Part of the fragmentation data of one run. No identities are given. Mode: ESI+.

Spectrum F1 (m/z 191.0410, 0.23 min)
84.959:52 134.020:50 154.945:61 173.033:57 191.042:999

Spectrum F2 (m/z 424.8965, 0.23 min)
90.976:52 96.923:109 112.895:86 140.065:42 199.991:121 203.043:39 218.919:60 219.923:41 226.959:71 229.949:41 232.897:128 238.838:43 248.884:40 256.860:63 307.036:41 322.817:55 323.019:57 337.036:43 373.859:40 381.027:999 382.023:64 383.042:41

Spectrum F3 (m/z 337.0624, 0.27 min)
132.004:21 138.053:21 146.019:13 160.035:16 164.028:7 164.933:7 174.014:7 175.043:25 178.010:16 190.010:7 203.078:63 204.024:99 217.057:17 221.055:8 221.090:14 233.050:32 234.053:8 247.068:31 261.034:9 279.059:112 293.078:10 337.062:999

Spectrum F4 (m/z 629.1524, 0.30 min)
204.023:17 233.052:15 279.055:17 315.081:120 337.063:999 338.066:127 339.063:15 629.148:53

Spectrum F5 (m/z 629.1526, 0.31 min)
204.027:18 279.056:18 315.081:117 316.084:14 337.063:999 338.066:128 339.067:29 629.153:53

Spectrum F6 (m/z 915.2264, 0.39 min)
132.073:12 225.057:14 243.068:16 263.092:11 287.058:39 293.097:41 315.083:74 316.088:24 331.051:854 332.053:137 333.053:67 337.062:88 349.057:56 350.065:15 609.153:14 623.135:999 624.139:247 625.147:65 626.141:21 627.136:35 629.150:66 647.159:11

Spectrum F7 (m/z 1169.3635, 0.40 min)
160.061:31 293.100:999 294.103:108 295.101:24 315.077:26 585.190:175 586.190:44 877.274:43 878.290:16

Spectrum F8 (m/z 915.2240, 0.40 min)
207.048:16 225.057:53 287.057:70 293.099:42 305.073:27 315.083:73 316.097:19 330.993:19 331.049:999 332.054:99 333.051:53 337.064:185 349.056:96 350.056:16 623.137:956 624.136:328 625.142:72 627.134:45 629.148:25 645.123:16 661.069:22 667.094:22

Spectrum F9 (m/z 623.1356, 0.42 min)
225.058:69 229.922:40 245.939:37 269.043:40 269.937:43 287.055:189 305.064:92 331.048:999 331.955:55 332.049:140 333.046:48 349.055:160 351.959:54 393.969:97 411.982:32 413.969:59 455.989:67 475.989:96 477.991:131 540.007:393 558.012:117 623.134:492

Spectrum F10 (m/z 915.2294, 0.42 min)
207.045:22 225.054:53 269.046:13 287.060:54 293.098:117 315.081:56 316.088:27 331.049:926 332.051:92 333.045:39 335.036:14 337.062:105 349.056:97 375.022:14 527.103:12 623.038:16 623.133:999 624.139:359 625.142:67 627.123:16 629.156:54 662.071:14

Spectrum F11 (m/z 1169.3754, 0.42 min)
160.062:25 293.099:999 294.103:171 295.102:24 315.084:13 585.193:157 586.193:46 877.276:31 1169.369:16

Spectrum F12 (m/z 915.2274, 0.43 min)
160.059:15 269.036:14 287.057:100 293.097:54 294.100:30 305.069:37 307.070:11 315.083:126 316.078:16 331.050:802 332.052:61 333.053:60 337.065:130 349.057:93 490.101:11 623.065:19 623.136:999 624.141:202 625.139:101 627.128:19 629.146:51 661.079:39

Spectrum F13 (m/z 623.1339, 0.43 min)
227.926:41 269.045:65 271.022:39 287.055:185 289.943:61 305.065:35 311.943:40 331.047:999 331.956:77 332.053:83 333.052:59 349.059:159 350.060:43 393.970:98 394.973:34 413.977:35 455.993:70 475.997:97 477.989:189 540.006:360 558.017:134 623.139:387

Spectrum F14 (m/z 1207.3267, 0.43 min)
293.100:252 315.081:255 316.086:49 331.048:381 332.056:84 337.064:319 349.055:41 607.165:35 623.134:999 624.137:366 625.145:126 629.098:36 629.149:335 630.148:31 651.113:61 651.170:35 915.218:249 916.223:81 921.235:32 937.216:53 938.221:32 959.187:51

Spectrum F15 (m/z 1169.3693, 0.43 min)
160.062:47 161.066:10 293.099:999 294.101:109 295.108:22 585.191:118 586.192:34 629.153:11 877.304:14 878.281:14

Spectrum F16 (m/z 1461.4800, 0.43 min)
147.075:13 159.994:17 160.064:20 175.120:15 293.098:999 293.159:23 294.103:148 315.083:118 585.119:15 585.189:377 586.191:66 587.192:37 877.277:129 878.288:45 879.264:27 901.248:12 959.852:15 1169.368:52 1169.884:15 1170.362:30 1315.416:18 1461.458:13

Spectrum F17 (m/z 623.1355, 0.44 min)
225.056:52 243.065:53 269.045:54 287.058:146 290.928:65 305.066:55 331.048:999 332.047:137 333.050:44 349.055:228 351.963:87 413.974:59 455.984:74 476.001:42 477.983:160 540.004:256 558.013:109 623.136:897

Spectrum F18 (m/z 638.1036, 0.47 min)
160.063:98 247.097:44 293.046:47 293.099:999 294.057:48 294.108:80 295.107:48 315.081:130 316.092:89 344.135:30 347.012:26 349.017:77 472.966:30 633.131:126

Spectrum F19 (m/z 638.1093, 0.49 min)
160.060:277 171.080:55 247.088:91 293.100:999 294.106:68 295.101:58 316.096:38 331.048:65 347.019:109 353.009:51

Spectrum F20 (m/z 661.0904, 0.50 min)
141.157:49 225.975:77 289.090:41 289.948:61 293.100:27 315.081:999 316.081:159 317.085:82 337.062:49 367.151:63 368.999:53 369.972:48 387.016:58 405.011:104 502.027:34 521.042:31 528.036:48 546.053:94

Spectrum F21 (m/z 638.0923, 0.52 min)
132.067:46 160.061:223 256.119:62 293.001:96 293.099:999 294.096:203 295.104:58 303.032:72 307.025:60 331.053:58

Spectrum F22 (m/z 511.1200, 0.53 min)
146.009:71 181.069:81 269.049:50 285.053:76 287.056:216 305.061:55 331.050:999 332.051:221 349.060:138 353.017:114 376.980:109 395.004:62 396.986:74 486.042:74

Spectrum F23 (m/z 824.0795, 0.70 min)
160.048:94 188.062:102 203.052:692 257.067:97 315.080:350 384.064:105 390.991:100 443.049:105 536.908:62 560.072:92 561.310:62 583.225:62 585.072:118 595.026:70 596.998:92 622.452:94 644.008:999 645.008:404 646.016:97 692.018:67 706.917:62 781.059:67

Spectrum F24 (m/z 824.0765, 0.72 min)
146.117:43 203.053:592 204.058:80 315.080:250 316.068:45 316.089:43 389.188:59 458.939:49 490.056:51 506.031:68 547.458:47 585.964:70 607.798:88 628.440:104 644.008:999 645.030:213 645.962:98 652.921:65 712.989:45 733.539:80 760.061:47 772.014:74

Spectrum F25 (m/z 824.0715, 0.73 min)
203.056:651 203.116:58 204.057:92 315.080:131 316.078:64 375.005:53 403.014:30 497.461:41 509.959:49 573.491:71 574.885:51 632.074:34 632.629:65 633.015:49 634.462:34 644.008:999 645.023:120 645.119:34 658.956:62 665.460:41 685.021:44 762.056:37

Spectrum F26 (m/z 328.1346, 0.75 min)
120.082:163 187.811:50 225.110:61 239.032:91 264.123:194 287.061:102 292.119:448 295.023:89 305.068:47 309.298:64 310.129:999 311.141:100

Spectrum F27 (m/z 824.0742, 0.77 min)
203.055:402 205.052:47 315.085:44 374.827:69 464.955:37 472.979:71 496.921:46 514.490:60 555.495:60 629.953:46 638.963:35 643.953:82 644.013:999 645.013:269 646.018:35 646.661:55 654.848:38 658.870:49 660.941:82 730.474:40 737.389:60 741.979:33

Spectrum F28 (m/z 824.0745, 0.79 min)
203.053:612 315.081:156 420.871:55 452.874:43 590.437:86 643.956:48 644.011:999 645.015:307 645.811:50 646.022:115 672.861:48 719.953:70 722.040:84 724.005:46 792.875:62 797.950:79

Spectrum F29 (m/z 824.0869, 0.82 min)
175.033:67 192.014:59 202.994:49 203.052:656 207.078:124 305.263:75 446.784:80 489.877:59 559.216:67 582.888:80 605.915:83 621.857:77 642.911:126 644.013:999 645.918:85 669.284:72 679.411:83 685.046:80 693.920:57 730.962:62 731.133:57 734.765:72

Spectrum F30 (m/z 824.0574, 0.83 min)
147.005:58 198.014:101 203.054:748 204.056:69 271.994:98 292.961:69 547.948:113 553.822:55 574.953:69 617.994:84 620.866:98 634.964:58 637.451:49 639.850:69 643.782:124 643.895:75 644.012:999 645.011:167 646.019:64 650.828:101 655.604:49 818.870:81

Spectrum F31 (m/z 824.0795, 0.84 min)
203.055:513 204.064:118 204.085:115 339.044:79 342.893:67 484.036:125 531.893:79 540.821:73 582.972:143 604.980:103 614.909:91 643.892:106 644.008:999 644.931:70 645.010:301 645.993:82 658.886:115 661.861:103 683.330:103 697.988:76 731.442:70 738.916:88

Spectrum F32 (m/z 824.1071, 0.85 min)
203.057:295 204.059:109 373.840:94 418.811:53 430.993:66 438.982:51 444.775:41 504.933:38 556.925:47 584.858:43 598.995:70 638.835:49 644.009:999 645.014:220 646.039:41 648.775:68 661.323:68 677.803:68 684.961:38 698.909:62 726.022:62 735.341:109

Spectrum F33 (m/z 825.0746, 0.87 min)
80.947:42 115.040:34 132.983:55 203.053:422 204.056:124 218.964:54 548.931:34 555.053:54 560.009:47 606.846:49 644.012:999 645.002:135 691.065:32 710.549:32 720.327:54 731.993:55 755.090:50 756.854:34 789.787:49

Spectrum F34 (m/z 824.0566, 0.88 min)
135.002:87 202.250:48 203.052:495 203.773:53 429.109:76 442.800:84 476.951:115 487.933:65 593.585:62 622.039:124 644.015:999 644.156:82 645.007:101 645.253:68 647.008:62 661.367:127 669.986:59 672.833:65 688.905:68 713.429:87 756.589:70 763.910:51

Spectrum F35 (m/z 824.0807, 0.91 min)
203.054:347 204.055:64 436.869:74 454.859:42 454.950:109 506.743:85 542.413:82 555.344:64 558.898:58 620.037:53 643.742:48 643.927:45 644.013:999 645.027:90 646.017:53 647.957:50 657.827:72 696.755:48 698.670:82 729.011:72 734.762:42

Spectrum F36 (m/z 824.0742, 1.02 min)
112.038:59 168.072:61 203.053:328 204.059:48 240.028:71 298.857:63 403.995:71 462.829:69 507.882:50 544.854:32 633.357:48 643.835:72 644.010:999 644.890:72 645.019:141 645.977:36 697.326:44 782.673:50

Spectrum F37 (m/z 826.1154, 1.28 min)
167.130:62 188.069:71 203.052:302 205.066:62 205.099:491 248.976:57 257.075:51 303.065:62 477.999:73 610.394:62 618.992:49 619.180:53 622.029:999 622.963:62 623.035:183 624.018:71 644.009:760 644.556:53 645.014:147 695.047:51 700.874:62 762.920:68

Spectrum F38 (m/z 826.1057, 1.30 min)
146.062:41 203.054:262 205.099:188 206.095:61 249.065:151 336.956:34 391.976:25 431.954:41 468.009:30 499.004:34 622.031:999 623.031:165 624.017:26 644.011:250 644.996:45 666.806:27 668.355:25 678.856:28 710.830:28 776.051:37 806.946:36 822.045:26

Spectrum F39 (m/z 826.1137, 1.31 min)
117.078:44 132.989:42 188.071:340 189.072:41 203.053:195 205.100:318 205.134:53 206.112:40 211.095:64 356.030:68 621.953:58 622.029:999 623.038:145 625.003:46 639.917:55 643.905:41 644.007:347 644.091:40 646.012:41 648.433:44 672.561:45 692.986:50

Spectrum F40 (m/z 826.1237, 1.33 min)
188.072:102 203.056:184 205.057:40 205.095:68 205.114:57 245.940:35 249.059:32 476.983:51 485.045:35 534.017:32 553.085:30 602.502:33 622.030:999 622.952:28 623.030:194 643.906:30 644.013:309 645.012:99 648.674:31 648.870:30 740.010:33 758.969:32

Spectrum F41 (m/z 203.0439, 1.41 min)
84.960:12 104.014:11 117.056:11 118.063:26 130.064:18 132.081:39 141.063:12 143.068:11 144.992:13 145.161:12 146.062:265 159.093:54 170.063:20 178.982:12 188.072:999

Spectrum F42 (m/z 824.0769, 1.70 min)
164.918:101 203.052:558 205.059:110 611.303:52 613.854:98 615.789:77 619.405:80 644.014:999 644.652:92 645.002:159 646.043:77 649.661:64 672.766:92 696.883:86 734.662:101

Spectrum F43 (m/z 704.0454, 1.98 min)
199.085:72 223.111:57 270.712:57 270.978:43 373.001:79 444.912:81 460.759:76 461.993:62 524.845:72 539.018:76 564.837:57 629.800:48 644.013:999 645.014:277 645.818:45 658.861:41 701.593:100 701.929:62

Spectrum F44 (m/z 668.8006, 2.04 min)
83.016:84 151.000:66 158.063:73 197.043:62 245.935:64 258.924:69 289.945:89 391.973:60 478.572:66 481.812:66 514.873:95 527.815:64 545.003:71 587.271:82 622.030:999 623.008:64 623.036:95 623.084:66 624.047:62 649.105:270 651.305:64 664.785:111

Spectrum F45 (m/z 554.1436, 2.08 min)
86.062:142 135.002:120 165.065:151 195.022:76 196.042:98 203.053:161 214.052:999 215.058:142 220.931:110 270.980:88 278.914:110 341.075:199 341.115:154 375.894:98 425.513:107 450.037:113 483.944:69 489.060:88 495.914:76 509.087:66 525.939:148 538.152:76

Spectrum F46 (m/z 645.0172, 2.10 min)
175.027:999 320.851:409 321.979:432 397.153:500 413.104:817 414.485:363 437.061:500 470.816:432 478.939:954 511.253:681 524.877:522 530.065:568 552.058:454 567.812:590 584.870:454 589.655:613 597.921:409 603.002:477 640.506:432 641.641:454 643.033:908

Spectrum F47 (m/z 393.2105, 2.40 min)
94.065:44 124.085:54 219.072:133 264.958:54 283.065:31 329.219:64 329.930:43 365.902:54 368.996:76 393.209:999

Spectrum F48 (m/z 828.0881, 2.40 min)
129.105:287 167.052:274 204.052:340 211.136:562 244.131:392 366.673:255 429.700:300 628.156:366 644.017:405 645.052:261 708.914:294 740.039:261 747.544:313 773.753:294 810.746:601 814.931:287 817.622:307 819.432:496 822.904:300 825.570:248 826.506:451 828.088:999

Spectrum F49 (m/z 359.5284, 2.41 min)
86.061:174 120.081:999 170.110:128 184.109:113 185.093:113 210.130:223 230.173:119 247.133:113 262.155:119 290.178:122 296.954:125 305.159:412 307.162:125 310.921:137 327.680:128 329.668:183 330.169:153 331.992:119 339.734:137 340.220:116 353.011:107 353.856:165

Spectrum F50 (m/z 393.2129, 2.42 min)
84.071:55 164.928:117 251.020:83 261.096:134 295.065:90 328.981:86 378.113:90 393.209:999

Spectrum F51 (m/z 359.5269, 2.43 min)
86.059:147 120.081:999 121.087:190 170.112:132 175.123:132 189.100:98 190.102:101 195.116:161 197.071:95 199.027:118 209.141:95 210.125:397 214.128:95 241.139:127 243.125:95 254.165:501 300.104:112 301.985:95 322.188:207 322.983:112 340.929:92 349.069:121

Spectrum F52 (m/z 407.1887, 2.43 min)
86.096:109 159.099:100 177.105:76 218.982:85 227.111:121 240.956:103 256.998:91 273.004:82 275.028:70 289.214:82 303.164:64 314.993:115 338.912:82 379.908:85 382.673:58 405.173:85 407.188:999

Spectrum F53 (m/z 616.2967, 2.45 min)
83.022:583 141.069:616 168.000:533 187.069:500 227.997:549 229.924:566 269.942:683 273.952:516 274.102:599 282.900:500 287.952:549 299.305:516 303.021:549 348.926:666 352.843:616 363.011:666 393.982:666 436.984:549 477.707:832 478.752:999 548.944:849 594.864:516

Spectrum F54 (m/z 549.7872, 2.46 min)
110.071:157 111.075:62 125.033:75 159.095:105 165.087:60 178.063:58 178.135:68 226.156:74 270.124:70 283.155:62 313.185:72 316.115:83 324.141:130 331.205:77 418.888:62 435.179:60 455.444:87 458.320:77 469.849:74 470.849:62 488.990:60 549.789:999

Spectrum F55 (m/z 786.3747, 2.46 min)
147.119:173 243.985:132 293.011:213 309.085:121 314.992:224 406.172:118 457.941:143 508.763:129 579.000:121 580.155:154 612.194:176 698.323:118 737.667:143 740.256:125 749.891:147 766.362:136 774.312:118 780.034:169 781.030:125 781.359:147 781.707:121 786.377:999

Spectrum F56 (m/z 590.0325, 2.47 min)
87.054:477 129.103:204 214.127:184 230.079:556 240.137:563 268.125:303 323.098:186 337.152:449 373.199:245 382.173:359 496.933:334 497.197:313 498.199:224 533.600:194 539.615:550 581.274:372 582.622:191 582.966:329 585.534:341 585.778:413 586.025:999 590.029:334

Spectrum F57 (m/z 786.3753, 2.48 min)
84.078:89 169.097:105 227.066:94 268.125:131 271.033:205 316.996:107 459.054:102 472.045:89 542.768:94 583.216:87 618.892:92 626.838:115 647.300:89 671.483:199 730.350:107 739.862:105 746.217:110 769.249:105 769.733:105 769.838:89 781.030:94 786.369:999

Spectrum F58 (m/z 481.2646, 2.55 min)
129.101:78 172.067:97 235.032:69 257.981:97 265.149:57 285.126:87 318.119:112 331.213:85 390.908:69 396.215:81 414.948:75 434.050:87 445.926:63 481.262:999

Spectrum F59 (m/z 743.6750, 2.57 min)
211.142:47 230.076:107 240.138:114 268.133:47 337.154:83 354.180:52 382.175:56 504.766:52 578.825:49 651.839:41 654.628:45 680.351:102 680.851:98 726.661:54 732.324:43 732.657:60 736.358:65 737.662:139 737.997:132 738.676:47 740.268:49 743.675:999

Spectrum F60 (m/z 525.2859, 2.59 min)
177.059:95 182.086:70 263.876:74 292.109:53 296.877:38 338.108:55 349.130:57 362.981:76 365.019:55 366.021:78 388.917:63 409.963:72 438.022:141 449.955:108 479.290:78 495.797:82 525.293:999

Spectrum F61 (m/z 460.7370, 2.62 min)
157.099:51 254.162:55 263.106:80 263.140:999 264.140:166 271.080:63 276.959:49 279.151:51 300.964:67 329.670:152 333.157:54 342.918:62 355.698:53 369.691:54 370.155:69 378.261:80 378.658:62 380.913:55 424.234:90 451.727:221 452.724:66 460.738:179

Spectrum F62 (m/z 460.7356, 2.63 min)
86.096:32 120.078:44 164.927:34 166.091:42 237.954:30 263.140:999 264.143:68 320.663:39 321.166:48 327.956:30 328.181:30 329.669:35 329.700:30 350.174:71 369.689:75 378.194:48 378.702:32 418.212:33 424.231:31 437.732:34 452.232:71 460.736:142

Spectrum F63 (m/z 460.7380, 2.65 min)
87.100:119 166.132:132 209.143:129 242.944:106 261.137:135 263.140:999 264.145:225 313.183:100 330.166:164 333.155:96 336.261:109 347.938:112 351.154:106 364.213:112 379.703:100 428.126:103 440.236:112 441.244:193 441.733:112 451.719:129 452.214:112 460.743:206

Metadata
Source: Homo sapiens
Acquired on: maXis
Preparation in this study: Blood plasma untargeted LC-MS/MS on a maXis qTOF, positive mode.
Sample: time: 240 min after dosing; method: LC-MS/MS positive mode maXis; material: blood plasma; treatment: probe drugs (omeprazole, dextromethorphan, caffeine, midazolam); clinical group: after antibiotics
Title: INN - Drug Metabolism Blood
